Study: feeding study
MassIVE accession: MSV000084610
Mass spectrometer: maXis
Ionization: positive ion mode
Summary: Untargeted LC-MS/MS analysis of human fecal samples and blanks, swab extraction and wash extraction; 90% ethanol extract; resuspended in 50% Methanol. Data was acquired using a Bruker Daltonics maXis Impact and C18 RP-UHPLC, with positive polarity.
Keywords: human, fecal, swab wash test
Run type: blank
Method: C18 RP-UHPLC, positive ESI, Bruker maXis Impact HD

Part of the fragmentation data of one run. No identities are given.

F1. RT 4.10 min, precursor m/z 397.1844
-----
    211.0931(999)
    209.0782(559)
    395.2045(287)
    227.0602(207)
    245.0701(178)
    397.1818(164)
    383.1638(161)
    237.1110(131)
    191.0699(111)
    247.0832(103)
    249.1029(96)
    179.0676(91)
    337.1506(90)
    209.0494(85)
-----

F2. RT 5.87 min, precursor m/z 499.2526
-----
    497.1815(999)
    375.1436(248)
    277.0694(181)
    123.0432(167)
    123.0809(167)
    181.0851(125)
    237.1120(101)
    193.0831(95)
    381.0969(95)
    233.0793(92)
    197.0795(89)
    253.1413(78)
    209.0816(78)
    223.0943(72)
-----

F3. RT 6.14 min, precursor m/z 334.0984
-----
    149.0607(999)
    105.0341(452)
    150.0640(100)
    197.0136(93)
    160.9918(87)
    179.0029(86)
    215.0246(70)
    106.0377(42)
-----

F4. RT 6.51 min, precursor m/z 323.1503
-----
    137.0013(999)
    323.1499(139)
    109.0065(107)
    155.0115(91)
    265.1070(60)
    193.0874(59)
    123.0815(59)
    133.1028(48)
    235.1354(46)
-----

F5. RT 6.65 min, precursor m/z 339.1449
-----
    105.0341(999)
    163.0765(530)
    209.0795(102)
    123.0802(72)
    97.0647(59)
    149.1346(58)
    123.1190(55)
    121.1021(52)
    337.1088(45)
    149.0627(44)
    137.0606(41)
-----

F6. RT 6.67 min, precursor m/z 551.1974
-----
    149.0614(999)
    105.0350(120)
    150.0651(100)
    193.0882(77)
-----

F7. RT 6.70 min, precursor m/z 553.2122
-----
    149.0614(999)
    553.2100(954)
    105.0342(150)
    333.0976(148)
    150.0650(102)
    193.0870(94)
    123.0423(90)
    365.1416(89)
    237.1131(71)
    123.0813(70)
    295.1192(64)
    197.0797(58)
    309.1330(55)
    293.1353(55)
-----

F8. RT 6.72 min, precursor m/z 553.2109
-----
    553.2105(999)
    149.0615(424)
    333.0975(263)
    365.1396(195)
    431.1688(91)
    105.0347(71)
    193.0878(71)
    150.0645(58)
    209.0826(52)
    123.0434(50)
    334.1069(43)
    366.1436(41)
    267.1212(34)
    123.0808(33)
-----

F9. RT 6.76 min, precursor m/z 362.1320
-----
    105.0346(999)
    163.0774(812)
    164.0808(108)
    106.0384(66)
    160.9927(59)
    215.0259(55)
    197.0146(55)
    243.1026(53)
    179.0041(51)
-----

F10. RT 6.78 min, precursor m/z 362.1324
-----
    105.0348(999)
    163.0772(927)
    164.0808(102)
    106.0383(97)
    243.1012(92)
    197.0153(62)
    160.9931(53)
    215.0261(45)
    179.0038(44)
-----

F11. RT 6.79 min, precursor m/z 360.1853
-----
    163.0775(999)
    105.0347(861)
    164.0809(101)
    106.0388(70)
    215.0258(40)
-----

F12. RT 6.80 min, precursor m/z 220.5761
-----
    105.0346(999)
    179.0035(387)
    197.0152(359)
    160.9908(242)
    215.0257(157)
    150.9868(123)
    132.9751(92)
    91.0563(81)
    212.9875(78)
    165.9964(74)
    108.9727(73)
    163.0238(63)
    106.0365(62)
    146.1107(59)
-----

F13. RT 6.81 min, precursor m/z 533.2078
-----
    503.1439(999)
    163.0776(963)
    105.0351(819)
    362.1322(479)
    399.1177(478)
    521.1566(321)
    504.1467(293)
    381.1064(255)
    301.1127(232)
    365.1420(198)
    197.0160(132)
    400.1215(125)
    160.9940(94)
    363.1334(89)
-----

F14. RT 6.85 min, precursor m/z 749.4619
-----
    749.4570(999)
    365.1417(103)
    133.0861(58)
    409.2281(48)
    407.2065(45)
    247.2085(41)
    291.2342(34)
    177.1150(33)
    123.0817(33)
    411.2027(31)
    366.1462(31)
    123.0433(29)
    89.0609(27)
    403.2039(26)
-----

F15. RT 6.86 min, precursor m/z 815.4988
-----
    815.4957(999)
    365.1386(71)
    133.0870(67)
    123.0437(58)
    209.0814(51)
    471.2247(51)
    197.0812(51)
    137.0601(49)
    193.0854(44)
    473.2380(42)
    89.0608(42)
    195.1008(40)
    237.1124(39)
    165.0917(39)
-----

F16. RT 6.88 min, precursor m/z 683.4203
-----
    683.4176(999)
    365.1408(216)
    341.1618(105)
    366.1441(64)
    133.0873(60)
    339.1464(51)
    121.0652(34)
    209.0812(33)
    137.0588(27)
    291.2381(25)
    343.1782(22)
    89.0614(22)
    123.0416(20)
    247.2091(20)
-----

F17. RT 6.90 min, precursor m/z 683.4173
-----
    683.4157(999)
    365.1413(191)
    366.1445(67)
    341.1609(66)
    209.0820(46)
    339.1449(44)
    247.2107(41)
    133.0871(36)
    137.0596(27)
    343.1757(27)
    89.0610(24)
    291.2340(22)
    680.3982(20)
    123.0419(19)
-----

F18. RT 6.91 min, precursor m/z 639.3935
-----
    639.3885(999)
    365.1410(211)
    295.1547(66)
    366.1445(55)
    133.0882(40)
    295.1208(35)
    89.0606(35)
    247.2090(32)
    123.0429(25)
    636.3819(24)
    291.2345(22)
    121.0667(21)
    165.0946(19)
    195.1025(18)
-----

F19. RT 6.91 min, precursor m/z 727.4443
-----
    727.4420(999)
    365.1414(230)
    366.1431(102)
    385.1871(96)
    133.0874(68)
    123.0426(64)
    383.1711(62)
    137.0597(61)
    237.1114(58)
    181.0843(58)
    255.1236(48)
    209.0814(45)
    123.0833(45)
    197.0828(43)
-----

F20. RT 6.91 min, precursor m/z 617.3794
-----
    617.3756(999)
    540.0129(199)
    477.9940(88)
    365.1417(87)
    558.0215(61)
    133.0877(51)
    393.9748(46)
    121.0664(44)
    455.9889(39)
    89.0610(36)
    476.0027(33)
    123.0425(31)
    247.2095(30)
    331.9597(28)
-----

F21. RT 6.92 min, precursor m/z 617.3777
-----
    617.3743(999)
    540.0123(221)
    365.1399(89)
    558.0208(85)
    477.9939(67)
    133.0872(47)
    455.9923(46)
    475.9973(45)
    123.0428(44)
    393.9766(44)
    89.0606(40)
    413.9783(36)
    123.0810(33)
    329.1584(30)
-----

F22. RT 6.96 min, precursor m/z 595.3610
-----
    595.3616(999)
    365.1396(73)
    237.1118(69)
    123.0427(63)
    323.1502(54)
    197.0804(52)
    123.0817(49)
    121.0659(47)
    193.0850(44)
    181.0863(42)
    295.1498(41)
    133.0861(39)
    251.1270(37)
    295.1220(37)
-----

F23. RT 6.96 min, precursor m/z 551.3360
-----
    551.3346(999)
    123.0428(58)
    237.1099(57)
    195.1007(56)
    197.0806(54)
    181.0850(49)
    247.2065(48)
    133.0891(47)
    97.0653(46)
    193.0859(46)
    121.0646(44)
    89.0601(43)
    123.0827(43)
    271.1187(41)
-----

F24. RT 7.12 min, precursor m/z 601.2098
-----
    601.2088(999)
    381.0988(249)
    233.0813(243)
    479.1714(110)
    382.1015(54)
    234.0844(37)
    480.1768(32)
    197.0813(26)
    137.0588(26)
    123.0428(26)
    209.0803(25)
    329.1587(23)
    237.1118(22)
    123.0815(20)
-----

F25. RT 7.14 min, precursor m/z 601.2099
-----
    601.2091(999)
    233.0808(271)
    381.0986(258)
    479.1706(158)
    382.1017(49)
    480.1749(46)
    234.0822(35)
    123.0810(27)
    197.0797(22)
    209.0814(19)
    329.1625(17)
    311.1488(16)
    137.0582(15)
    261.1141(15)
-----

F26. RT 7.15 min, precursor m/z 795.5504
-----
    795.5511(999)
    793.5313(31)
    209.0817(23)
    123.0444(19)
    137.0569(17)
    235.1333(16)
    255.1243(15)
    211.0967(15)
    195.1014(13)
    193.0845(13)
    403.1955(12)
    197.0795(11)
    123.0805(11)
    253.1093(11)
-----

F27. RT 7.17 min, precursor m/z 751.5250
-----
    751.5241(999)
    749.5064(35)
    197.0812(17)
    97.0650(15)
    237.1139(15)
    137.0578(13)
    223.0969(13)
    123.0428(11)
    341.1588(10)
    123.0800(9)
    749.4324(9)
    209.0831(9)
    369.1595(9)
    99.0462(9)
-----

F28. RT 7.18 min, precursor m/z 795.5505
-----
    795.5506(999)
    137.0586(18)
    123.0423(15)
    793.5185(15)
    181.0860(14)
    415.1960(13)
    197.0776(13)
    237.1109(11)
    235.1339(11)
    793.4258(10)
    193.0859(10)
    123.0816(10)
    223.0962(9)
    255.1252(9)
-----

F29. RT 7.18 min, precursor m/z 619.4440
-----
    619.4446(999)
    540.0110(350)
    477.9932(134)
    558.0211(118)
    617.4272(86)
    393.9748(69)
    476.0006(69)
    455.9923(53)
    415.9752(46)
    413.9814(44)
    331.9583(37)
    541.0140(31)
    351.9655(25)
    353.9576(20)
-----

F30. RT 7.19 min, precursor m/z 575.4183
-----
    575.4175(999)
    573.4028(120)
    163.0769(17)
    329.1603(16)
    255.1223(15)
    149.0607(13)
    123.0829(13)
    237.1140(13)
    197.0810(12)
    99.0461(11)
    97.0654(11)
    271.1223(10)
    179.0717(10)
    123.0445(10)
-----

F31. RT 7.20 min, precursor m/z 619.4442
-----
    619.4444(999)
    540.0116(294)
    477.9940(112)
    558.0203(89)
    475.9974(67)
    393.9740(66)
    455.9905(51)
    617.4251(50)
    413.9799(41)
    415.9755(40)
    331.9571(39)
    541.0129(24)
    351.9623(23)
    289.9464(20)
-----

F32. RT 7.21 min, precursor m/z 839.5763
-----
    839.5772(999)
    123.0429(26)
    255.1237(15)
    837.5598(14)
    237.1104(12)
    253.1059(11)
    123.0798(10)
    329.1607(10)
    97.0668(10)
    211.0985(9)
    381.1902(9)
    197.0799(9)
    209.0792(8)
    481.2392(8)
-----

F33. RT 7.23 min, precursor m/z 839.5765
-----
    839.5771(999)
    123.0432(20)
    253.1078(11)
    223.0954(10)
    837.5573(10)
    137.0595(9)
    181.0857(8)
    311.1475(8)
    209.0807(8)
    197.0779(7)
    403.1963(7)
    211.0942(7)
    441.2139(7)
    837.4871(7)
-----

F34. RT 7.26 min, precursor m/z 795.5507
-----
    795.5508(999)
    137.0574(9)
    123.0416(7)
    197.0803(7)
    295.1565(7)
    255.1232(6)
    181.0851(6)
    381.1921(5)
    415.1953(5)
    223.0965(5)
    211.0976(5)
    267.1220(5)
-----

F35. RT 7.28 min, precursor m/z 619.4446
-----
    619.4440(999)
    540.0110(97)
    477.9947(38)
    558.0229(28)
    393.9756(26)
    475.9985(23)
    455.9899(20)
    415.9745(16)
    331.9570(16)
    413.9807(16)
    541.0150(7)
    351.9607(6)
    457.9864(6)
    123.0417(5)
-----

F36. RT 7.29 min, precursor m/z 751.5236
-----
    751.5240(999)
    197.0804(8)
    123.0431(8)
    749.5067(5)
    255.1232(5)
-----

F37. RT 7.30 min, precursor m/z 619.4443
-----
    619.4445(999)
    540.0106(72)
    477.9929(31)
    558.0218(28)
    393.9746(18)
    475.9984(16)
    455.9909(15)
    415.9756(11)
    413.9800(9)
    331.9579(9)
    617.4297(6)
    289.9461(5)
    351.9622(5)
-----

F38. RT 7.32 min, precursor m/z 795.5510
-----
    795.5499(999)
    501.2636(6)
    123.0424(5)
-----

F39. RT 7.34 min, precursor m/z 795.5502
-----
    795.5498(999)
-----

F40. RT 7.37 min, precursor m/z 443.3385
-----
    443.3383(999)
    389.1738(87)
    315.0997(67)
    179.0700(57)
    259.0365(57)
    333.1107(43)
    343.1673(21)
    287.1049(16)
    371.1623(16)
    159.0189(10)
    390.1776(10)
    277.0474(10)
    345.1826(8)
    177.0304(8)
-----

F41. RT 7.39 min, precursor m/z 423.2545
-----
    180.9913(999)
    162.9808(381)
    152.9963(324)
    134.9854(190)
    199.0022(84)
    181.9946(44)
    237.0543(40)
-----

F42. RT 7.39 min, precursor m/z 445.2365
-----
    443.3385(999)
    445.2364(401)
    389.1730(197)
    179.0695(150)
    315.0998(149)
    259.0365(126)
    333.1108(90)
    343.1684(44)
-----

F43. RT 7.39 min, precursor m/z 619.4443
-----
    619.4444(999)
    540.0106(30)
    477.9947(11)
    558.0216(10)
    475.9976(6)
    455.9917(6)
    393.9739(6)
-----

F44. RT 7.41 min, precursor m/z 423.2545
-----
    180.9912(999)
    162.9806(393)
    152.9960(348)
    134.9855(195)
    199.0022(88)
    181.9947(43)
-----

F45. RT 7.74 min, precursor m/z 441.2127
-----
    123.0422(999)
    237.1112(969)
    137.0583(832)
    123.0810(734)
    193.0825(586)
    181.0853(552)
    223.0987(548)
    177.0889(507)
    197.0794(481)
    255.1219(426)
    139.0764(403)
    195.1050(400)
    251.1237(385)
    121.0658(374)
-----

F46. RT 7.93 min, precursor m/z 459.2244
-----
    457.3532(999)
    123.0426(160)
    183.0640(118)
    197.0807(102)
    123.0802(99)
    255.1220(82)
    137.0603(71)
    251.1285(70)
    403.3246(68)
    269.1379(66)
    181.0861(63)
    193.0840(57)
    329.1619(54)
    223.0940(52)
-----

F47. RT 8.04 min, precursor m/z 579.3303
-----
    262.9966(999)
    180.9903(552)
    244.9873(394)
    235.0019(392)
    319.0588(187)
    237.0542(145)
    219.0068(139)
    216.9910(125)
    123.0424(117)
    295.1537(88)
    264.0012(81)
    323.1477(81)
    123.0804(79)
    375.1261(77)
-----

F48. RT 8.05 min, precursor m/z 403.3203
-----
    403.3206(999)
    255.1226(217)
    137.0970(172)
    125.0605(143)
    123.0803(136)
    137.0604(126)
    169.0880(125)
    401.3073(124)
    179.0695(121)
    97.0663(117)
    135.1184(116)
    171.1407(115)
    113.0604(114)
    123.0440(114)
-----

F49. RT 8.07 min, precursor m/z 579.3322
-----
    262.9966(999)
    180.9907(511)
    235.0021(314)
    244.9859(235)
    216.9913(147)
    319.0591(114)
    237.0530(113)
    162.9803(100)
    264.0003(87)
    449.1966(83)
    219.0070(76)
    199.0000(65)
    375.1223(59)
    393.1336(57)
-----

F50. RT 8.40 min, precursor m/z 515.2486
-----
    123.0423(999)
    181.0855(875)
    137.0581(570)
    237.1114(523)
    195.0983(460)
    209.0802(438)
    123.0808(412)
    197.0781(403)
    513.2674(381)
    255.1229(362)
    139.0743(324)
    251.1291(317)
    267.1226(307)
    283.2662(299)
-----

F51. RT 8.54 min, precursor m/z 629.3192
-----
    329.1582(999)
    123.0423(928)
    209.0806(797)
    197.0778(677)
    237.1125(548)
    181.0858(485)
    137.0585(465)
    255.1229(414)
    311.1488(405)
    323.1459(393)
    267.1221(370)
    251.1261(355)
    97.0654(339)
    327.1440(339)
-----

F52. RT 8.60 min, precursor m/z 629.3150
-----
    329.1579(999)
    123.0423(954)
    195.1003(724)
    311.1460(583)
    209.0798(523)
    341.1596(481)
    237.1094(478)
    197.0791(474)
    181.0857(450)
    137.0582(435)
    251.1286(418)
    223.0947(409)
    211.0957(404)
    325.1665(384)
-----

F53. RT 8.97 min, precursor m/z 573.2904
-----
    181.0843(999)
    123.0413(998)
    197.0798(757)
    329.1586(709)
    137.0578(699)
    195.1009(615)
    255.1206(575)
    123.0812(574)
    237.1118(540)
    295.1527(447)
    193.0834(416)
    97.0653(411)
    183.0641(386)
    327.1435(380)
-----

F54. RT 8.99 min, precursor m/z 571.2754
-----
    123.0422(999)
    329.1585(841)
    195.1002(633)
    137.0584(571)
    237.1123(532)
    123.0809(524)
    181.0842(514)
    255.1221(499)
    209.0805(491)
    197.0794(480)
    311.1475(423)
    569.3016(373)
    179.0685(340)
    295.1559(339)
-----

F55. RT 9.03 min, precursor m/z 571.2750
-----
    123.0421(999)
    181.0847(817)
    329.1578(650)
    237.1112(486)
    311.1462(473)
    137.0582(444)
    123.0803(438)
    197.0796(434)
    209.0800(433)
    255.1200(420)
    295.1543(401)
    179.0684(354)
    97.0658(348)
    325.1623(337)
-----

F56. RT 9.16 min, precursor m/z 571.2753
-----
    123.0416(999)
    329.1581(777)
    237.1106(663)
    181.0848(635)
    197.0780(546)
    193.0855(520)
    123.0810(513)
    137.0573(451)
    569.2998(431)
    223.0959(424)
    267.1220(424)
    209.0771(421)
    195.1004(405)
    255.1217(402)
-----

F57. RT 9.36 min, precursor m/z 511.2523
-----
    123.0413(999)
    123.0811(642)
    209.0797(551)
    237.1110(517)
    251.1251(497)
    267.1220(464)
    239.0893(431)
    223.0960(413)
    253.1042(411)
    109.1006(410)
    123.1184(409)
    179.0681(408)
    193.0854(386)
    509.2630(383)
-----

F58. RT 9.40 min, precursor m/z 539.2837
-----
    123.0418(999)
    237.1107(823)
    123.0812(803)
    181.0847(748)
    282.2811(718)
    209.0794(631)
    109.1013(559)
    295.1550(551)
    197.0783(502)
    293.1388(500)
    193.0844(494)
    195.0993(461)
    179.0693(442)
    97.0646(431)
-----

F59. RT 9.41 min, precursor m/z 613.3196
-----
    123.0424(999)
    311.1465(942)
    610.3458(905)
    295.1536(839)
    329.1592(805)
    137.0568(796)
    195.0999(768)
    237.1094(730)
    181.0829(716)
    323.1490(704)
    209.0797(665)
    255.1210(643)
    611.3414(612)
    197.0794(600)
-----

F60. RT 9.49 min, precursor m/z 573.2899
-----
    123.0420(999)
    329.1592(995)
    237.1094(858)
    197.0790(772)
    123.0806(771)
    181.0833(746)
    571.4678(637)
    137.0579(613)
    209.0797(557)
    295.1541(540)
    311.1480(537)
    253.1045(477)
    195.0995(457)
    255.1192(437)
-----

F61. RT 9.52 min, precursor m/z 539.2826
-----
    123.0424(999)
    237.1111(858)
    282.2796(844)
    181.0846(579)
    109.1005(503)
    539.2829(478)
    123.0807(462)
    195.1008(447)
    295.1534(420)
    193.0834(412)
    139.0739(380)
    137.0566(374)
    223.0950(338)
    295.1182(335)
-----

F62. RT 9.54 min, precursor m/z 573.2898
-----
    123.0419(999)
    329.1580(778)
    181.0846(733)
    571.4658(706)
    197.0787(619)
    255.1199(567)
    123.0807(550)
    137.0576(514)
    311.1481(441)
    295.1536(433)
    267.1206(418)
    209.0801(367)
    193.0858(350)
    237.1111(327)
-----

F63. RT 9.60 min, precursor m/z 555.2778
-----
    237.1125(999)
    123.0412(920)
    181.0850(832)
    137.0584(702)
    311.1453(692)
    195.1000(613)
    123.0816(595)
    209.0797(490)
    251.1257(454)
    255.1223(416)
    197.0789(414)
    223.0934(400)
    295.1545(400)
    555.2840(397)
-----

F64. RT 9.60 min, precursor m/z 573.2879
-----
    123.0413(999)
    571.4700(923)
    181.0846(823)
    329.1592(743)
    137.0579(676)
    123.0802(674)
    237.1132(640)
    255.1219(574)
    209.0807(554)
    195.1005(528)
    197.0795(524)
    179.1065(414)
    97.0653(413)
    573.2898(373)
-----

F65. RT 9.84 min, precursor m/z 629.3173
-----
    329.1584(999)
    123.0420(809)
    255.1210(598)
    311.1481(527)
    197.0792(503)
    323.1480(493)
    341.1580(481)
    123.0798(465)
    237.1117(464)
    181.0847(437)
    209.0797(380)
    325.1640(377)
    137.0575(365)
    195.0992(361)
-----

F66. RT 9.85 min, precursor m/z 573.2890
-----
    123.0416(999)
    329.1574(963)
    197.0792(772)
    123.0804(748)
    237.1092(739)
    255.1216(724)
    195.0993(616)
    97.0653(600)
    181.0850(577)
    209.0794(571)
    571.4689(564)
    137.0575(523)
    571.2839(464)
    573.2943(432)
-----

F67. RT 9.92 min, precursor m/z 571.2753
-----
    123.0417(999)
    209.0796(770)
    181.0838(747)
    195.0994(622)
    123.0810(606)
    197.0790(603)
    137.0578(553)
    569.3101(514)
    124.0858(498)
    237.1113(498)
    329.1584(475)
    311.1481(469)
    295.1544(374)
    193.0840(360)
-----

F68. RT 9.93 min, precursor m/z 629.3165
-----
    329.1587(999)
    123.0419(760)
    627.5311(670)
    137.0576(490)
    209.0791(477)
    311.1494(475)
    237.1103(472)
    197.0788(436)
    123.0806(431)
    195.0990(431)
    181.0848(427)
    139.0761(415)
    255.1209(361)
    193.0835(356)
-----

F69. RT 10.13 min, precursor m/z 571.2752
-----
    123.0810(999)
    123.0417(803)
    181.0833(604)
    329.1592(585)
    569.3091(450)
    209.0795(424)
    237.1095(399)
    137.0582(370)
    295.1534(362)
    311.1471(351)
    109.1012(344)
    197.0797(330)
    139.0743(328)
    255.1255(314)
-----

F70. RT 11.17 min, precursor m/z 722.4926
-----
    551.3292(999)
    607.3919(880)
    495.2673(834)
    663.4542(611)
    608.3953(435)
    552.3327(430)
    496.2711(318)
    664.4568(247)
    439.2044(174)
    685.4365(157)
    665.4564(82)
    609.3986(73)
    686.4402(67)
    497.2763(64)
-----

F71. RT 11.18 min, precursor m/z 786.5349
-----
    124.0872(999)
    551.3304(479)
    607.3932(464)
    663.4559(368)
    495.2665(291)
    608.3956(226)
    664.4617(175)
    552.3361(164)
    123.0419(122)
    125.0922(92)
    496.2709(88)
    181.0834(82)
    237.1084(78)
    123.0804(74)
-----

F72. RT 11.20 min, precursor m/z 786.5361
-----
    124.0873(999)
    607.3928(414)
    551.3291(381)
    495.2656(299)
    663.4530(298)
    608.3942(190)
    664.4568(135)
    552.3324(124)
    496.2701(109)
    125.0912(57)
    665.4620(56)
    123.0430(52)
    195.1003(47)
    609.3978(47)
-----

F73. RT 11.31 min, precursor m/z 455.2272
-----
    124.0870(999)
    123.0809(833)
    123.0425(431)
    121.1011(362)
    97.0643(335)
    209.0785(282)
    139.0742(265)
    195.1015(250)
    181.0841(244)
    111.0803(217)
    183.1028(217)
    267.1194(215)
    179.1055(211)
    453.2333(207)
-----

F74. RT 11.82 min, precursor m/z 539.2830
-----
    282.2808(999)
    283.2843(217)
    299.3054(206)
    123.0812(186)
    124.0878(173)
    281.2957(153)
    295.1519(149)
    123.0430(141)
    181.0848(119)
    195.0999(114)
    237.1110(109)
    235.1323(108)
    209.0793(100)
    537.2576(92)
-----

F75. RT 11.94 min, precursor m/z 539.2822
-----
    282.2807(999)
    123.0422(393)
    237.1104(380)
    295.1504(325)
    124.0872(296)
    181.0849(279)
    537.2606(261)
    193.0850(247)
    123.0807(236)
    177.0886(193)
    255.1211(193)
    281.2958(193)
    195.1014(192)
    265.1057(190)
-----

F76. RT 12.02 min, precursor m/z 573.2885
-----
    329.1571(999)
    123.0414(736)
    137.0565(522)
    237.1102(517)
    209.0788(512)
    255.1211(510)
    181.0837(470)
    197.0819(415)
    195.1002(407)
    311.1468(389)
    295.1521(359)
    267.1212(329)
    123.0805(292)
    573.2922(225)
-----

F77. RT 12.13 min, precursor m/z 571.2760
-----
    329.1593(999)
    123.0416(955)
    237.1108(693)
    181.0831(639)
    209.0806(612)
    137.0580(572)
    183.0636(508)
    255.1215(500)
    311.1477(480)
    267.1233(474)
    569.3074(458)
    197.0771(451)
    253.1062(449)
    223.0935(409)
-----

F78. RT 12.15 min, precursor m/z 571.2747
-----
    329.1576(999)
    123.0424(786)
    181.0836(647)
    137.0567(577)
    209.0806(495)
    237.1114(472)
    195.1000(465)
    179.0683(367)
    255.1223(326)
    325.1620(321)
    311.1475(315)
    221.1164(307)
    253.1048(298)
    295.1514(290)
-----

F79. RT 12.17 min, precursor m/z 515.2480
-----
    123.0414(999)
    197.0790(873)
    181.0854(687)
    255.1202(586)
    137.0581(542)
    237.1097(493)
    209.0790(434)
    223.0951(367)
    267.1203(359)
    195.0995(352)
    295.1521(348)
    211.0939(338)
    251.1300(319)
    235.1300(299)
-----

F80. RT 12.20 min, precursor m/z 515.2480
-----
    123.0422(999)
    181.0849(745)
    197.0795(684)
    255.1221(528)
    137.0571(498)
    209.0797(491)
    195.1004(423)
    223.0958(385)
    513.2618(371)
    179.0680(360)
    253.1043(314)
    237.1107(301)
    251.1290(292)
    267.1217(285)
-----

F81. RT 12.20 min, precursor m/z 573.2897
-----
    329.1577(999)
    123.0425(985)
    181.0837(818)
    197.0798(623)
    137.0572(561)
    195.1009(555)
    255.1225(454)
    295.1521(417)
    209.0794(413)
    571.2791(399)
    311.1463(363)
    573.2880(350)
    267.1199(324)
    237.1115(302)
-----

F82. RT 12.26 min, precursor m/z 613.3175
-----
    329.1590(999)
    311.1473(804)
    123.0413(719)
    237.1101(630)
    295.1534(559)
    255.1225(449)
    197.0800(446)
    137.0580(425)
    325.1620(423)
    253.1060(397)
    181.0847(380)
    209.0801(355)
    341.1605(339)
    223.0950(337)
-----

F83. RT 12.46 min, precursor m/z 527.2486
-----
    123.0415(999)
    209.0783(952)
    181.0842(919)
    237.1110(561)
    137.0588(515)
    223.0951(501)
    525.2999(496)
    197.0799(473)
    195.1001(461)
    267.1229(452)
    193.0832(402)
    283.1160(372)
    295.1528(363)
    253.1062(333)
-----

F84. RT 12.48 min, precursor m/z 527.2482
-----
    209.0787(999)
    123.0413(805)
    181.0834(723)
    267.1194(526)
    197.0799(482)
    137.0586(449)
    525.2909(437)
    193.0842(368)
    283.1164(366)
    281.1367(360)
    237.1085(351)
    255.1228(345)
    207.1001(339)
    265.1034(328)
-----

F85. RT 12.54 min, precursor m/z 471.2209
-----
    123.0417(999)
    209.0815(842)
    223.0945(602)
    267.1211(511)
    137.0578(506)
    237.1105(478)
    181.0851(436)
    193.0856(409)
    197.0783(333)
    255.1215(304)
    207.1012(291)
    469.2413(284)
    281.1378(262)
    211.0941(257)
-----

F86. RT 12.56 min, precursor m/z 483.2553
-----
    123.0419(999)
    237.1104(977)
    181.0840(789)
    209.0790(598)
    235.1325(591)
    481.2529(563)
    295.1524(551)
    223.0949(484)
    193.0839(482)
    195.0980(462)
    267.1219(397)
    483.2607(396)
    197.0774(370)
    179.0678(366)
-----

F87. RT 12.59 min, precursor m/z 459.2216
-----
    123.0413(999)
    197.0797(659)
    255.1212(557)
    137.0587(529)
    181.0846(454)
    195.0995(405)
    269.1387(361)
    183.0633(357)
    209.0799(341)
    237.1096(258)
    253.1081(243)
    179.0700(207)
    179.1033(197)
    139.0728(187)
-----

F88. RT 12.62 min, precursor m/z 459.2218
-----
    123.0420(999)
    255.1214(880)
    197.0789(596)
    181.0844(457)
    183.0636(450)
    137.0585(377)
    237.1131(332)
    195.1005(303)
    223.0953(282)
    269.1348(255)
    251.1260(207)
    179.0702(194)
    253.1084(184)
    121.0606(178)
-----

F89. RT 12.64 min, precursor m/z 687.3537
-----
    329.1595(999)
    123.0424(861)
    255.1214(677)
    385.1841(669)
    685.4423(599)
    137.0567(572)
    181.0831(549)
    381.1888(533)
    209.0794(516)
    341.1587(455)
    311.1479(444)
    387.1988(440)
    197.0799(408)
    195.1003(399)
-----

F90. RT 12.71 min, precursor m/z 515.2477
-----
    123.0421(999)
    181.0841(567)
    209.0798(531)
    237.1104(476)
    255.1214(437)
    197.0787(410)
    267.1209(364)
    137.0580(351)
    193.0851(285)
    179.0687(281)
    513.2668(261)
    211.0962(260)
    223.0949(236)
    251.1252(214)
-----

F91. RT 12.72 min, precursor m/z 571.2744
-----
    123.0421(999)
    329.1595(780)
    181.0855(657)
    197.0789(606)
    195.1002(551)
    237.1103(549)
    137.0576(522)
    311.1468(501)
    569.2983(476)
    223.0957(450)
    209.0800(441)
    251.1259(425)
    255.1208(422)
    267.1205(389)
-----
